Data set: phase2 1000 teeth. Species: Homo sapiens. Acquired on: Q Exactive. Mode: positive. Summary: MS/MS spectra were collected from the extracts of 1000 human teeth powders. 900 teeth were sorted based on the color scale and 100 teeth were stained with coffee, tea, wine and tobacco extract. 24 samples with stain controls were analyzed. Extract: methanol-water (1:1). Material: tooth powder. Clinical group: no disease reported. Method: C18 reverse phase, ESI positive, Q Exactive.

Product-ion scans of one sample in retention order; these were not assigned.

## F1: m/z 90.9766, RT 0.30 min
79.0181: 999
90.9767: 885
88.0233: 394
86.0970: 57
86.9074: 55

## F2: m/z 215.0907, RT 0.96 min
215.0894: 999
169.0860: 734
141.0910: 599
109.0648: 318
123.0805: 244
111.0441: 218
125.0599: 67
99.0805: 57
81.0702: 57
86.0966: 37
179.0704: 36
151.0755: 32
171.0657: 29
169.1331: 25
197.0805: 24
87.0442: 22
176.9390: 21
95.0856: 21
130.0863: 18
127.0757: 15

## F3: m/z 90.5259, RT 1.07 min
79.0181: 999
88.0233: 469

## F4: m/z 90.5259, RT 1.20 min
79.0181: 999
88.0233: 519

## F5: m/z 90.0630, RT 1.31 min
79.0180: 999
88.0232: 345
90.0630: 140
87.0043: 25

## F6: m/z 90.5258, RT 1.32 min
79.0181: 999
88.0232: 479

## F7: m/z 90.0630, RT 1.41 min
79.0181: 999
88.0232: 413
90.0631: 128

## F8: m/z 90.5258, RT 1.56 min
79.0180: 999
88.0232: 468

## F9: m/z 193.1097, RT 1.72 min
165.0784: 999
193.1096: 928
148.0756: 578
164.0706: 253
121.0885: 87
178.0862: 28

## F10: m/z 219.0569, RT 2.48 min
219.0571: 999
113.0597: 947
159.0206: 325
177.0910: 29

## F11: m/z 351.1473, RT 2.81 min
351.1424: 999
113.0597: 980
305.1082: 178
133.0318: 100
333.1032: 50
102.0914: 46
275.0978: 39
277.1047: 35
123.1169: 32
202.1071: 30
193.1384: 26
293.1856: 22
133.0651: 21

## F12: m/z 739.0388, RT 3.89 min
371.0232: 999
369.0234: 886
154.0776: 111
370.0267: 46
214.9449: 35
274.9842: 34
276.9815: 29
216.9454: 26

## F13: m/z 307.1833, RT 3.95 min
113.0597: 999
114.0631: 876
115.0642: 475
116.0672: 296

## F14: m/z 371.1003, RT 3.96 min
154.0775: 999
216.9454: 376
276.9814: 287
198.9347: 203
274.9635: 167
139.9062: 126
234.9557: 59
214.9450: 51
138.8985: 47
196.9343: 27
272.9650: 24
95.0491: 21

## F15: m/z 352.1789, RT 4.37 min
113.0596: 999
161.0630: 708
89.0419: 204

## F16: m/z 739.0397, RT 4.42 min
371.0235: 999
369.0236: 917
154.0777: 128
370.0268: 47
214.9450: 40
274.9848: 35
216.9456: 31
276.9815: 29

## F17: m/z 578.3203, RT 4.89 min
113.0596: 999
267.1587: 142
335.1849: 116
135.0802: 56
133.0858: 46
89.0597: 30
161.0960: 28

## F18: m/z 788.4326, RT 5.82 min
113.0595: 999
213.1232: 354
179.1065: 125
553.2900: 53
597.3167: 50
219.1225: 48
247.1325: 47
135.0802: 20

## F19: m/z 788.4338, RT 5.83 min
113.0596: 999
213.1233: 352
179.1066: 119
553.2906: 59
247.1326: 53
597.3169: 52
219.1227: 52
385.2011: 21

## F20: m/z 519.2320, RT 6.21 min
376.1753: 999
432.2378: 466
375.1720: 418
488.3005: 390
320.1124: 363
319.1089: 282
263.0465: 188
264.0499: 122
431.2341: 87
113.0581: 48
281.2481: 28

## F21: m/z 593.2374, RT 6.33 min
369.0235: 999
593.2379: 476
154.0777: 38
274.9814: 30
214.9449: 24

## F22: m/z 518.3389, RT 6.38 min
375.1721: 999
431.2346: 449
319.1092: 414
307.2626: 304
487.2971: 270
263.0464: 200
518.3358: 111
113.0612: 103
95.0869: 47
81.0713: 45
109.1027: 37
389.1884: 34
123.1169: 27
102.0927: 22

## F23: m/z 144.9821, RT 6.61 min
121.9661: 999
103.9555: 135
100.1120: 128
144.9820: 84

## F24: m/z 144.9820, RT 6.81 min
121.9661: 999
100.1120: 213
103.9555: 138
144.9821: 79

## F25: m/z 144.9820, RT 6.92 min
121.9661: 999
100.1120: 187
103.9555: 135
144.9821: 73

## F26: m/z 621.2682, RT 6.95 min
369.0236: 999
621.2693: 626
113.0596: 197
282.2850: 38
286.9775: 36
305.2663: 36
415.7224: 35
95.0858: 34
93.0701: 31
137.9780: 31
307.1919: 31
192.0275: 30

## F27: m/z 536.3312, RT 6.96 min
379.1481: 999
267.0231: 432
86.0965: 335
323.0854: 321
423.3125: 206
337.3644: 169
391.2869: 169
435.2228: 97
113.0596: 40
252.1409: 38
390.2825: 37
336.3628: 34
109.1014: 30
422.3105: 28
149.0958: 26
491.2893: 25
95.0857: 22
447.3443: 22
251.1399: 22

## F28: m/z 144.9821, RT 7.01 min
121.9661: 999
100.1121: 189
103.9556: 133
144.9821: 78

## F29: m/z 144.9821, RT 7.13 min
121.9661: 999
100.1120: 148
103.9555: 132
144.9821: 83

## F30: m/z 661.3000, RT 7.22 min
369.0235: 999
661.2988: 549
154.0779: 32
274.9818: 32

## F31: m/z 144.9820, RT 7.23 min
121.9661: 999
100.1120: 165
103.9555: 138
144.9821: 87

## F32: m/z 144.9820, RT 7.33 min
121.9661: 999
100.1120: 190
103.9555: 143
144.9821: 82

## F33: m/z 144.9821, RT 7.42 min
121.9661: 999
100.1120: 202
103.9555: 132
144.9821: 76

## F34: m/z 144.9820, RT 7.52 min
121.9661: 999
100.1120: 200
103.9555: 133
144.9821: 83

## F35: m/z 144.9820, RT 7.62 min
121.9661: 999
100.1121: 199
103.9556: 129
144.9822: 85

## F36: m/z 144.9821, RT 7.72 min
121.9661: 999
100.1121: 145
103.9555: 120
144.9822: 91

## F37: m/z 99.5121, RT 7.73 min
83.0856: 999
82.0651: 379
83.0607: 233

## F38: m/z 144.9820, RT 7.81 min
121.9661: 999
103.9555: 125
100.1120: 102
144.9820: 89

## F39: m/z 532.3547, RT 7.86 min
375.1721: 999
319.1095: 420
431.2325: 357
487.2960: 318
532.3560: 287
263.0466: 151
213.9226: 32
520.2668: 28
95.1174: 25
107.9860: 24

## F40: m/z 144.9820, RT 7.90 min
121.9661: 999
100.1119: 135
103.9556: 133
144.9822: 75
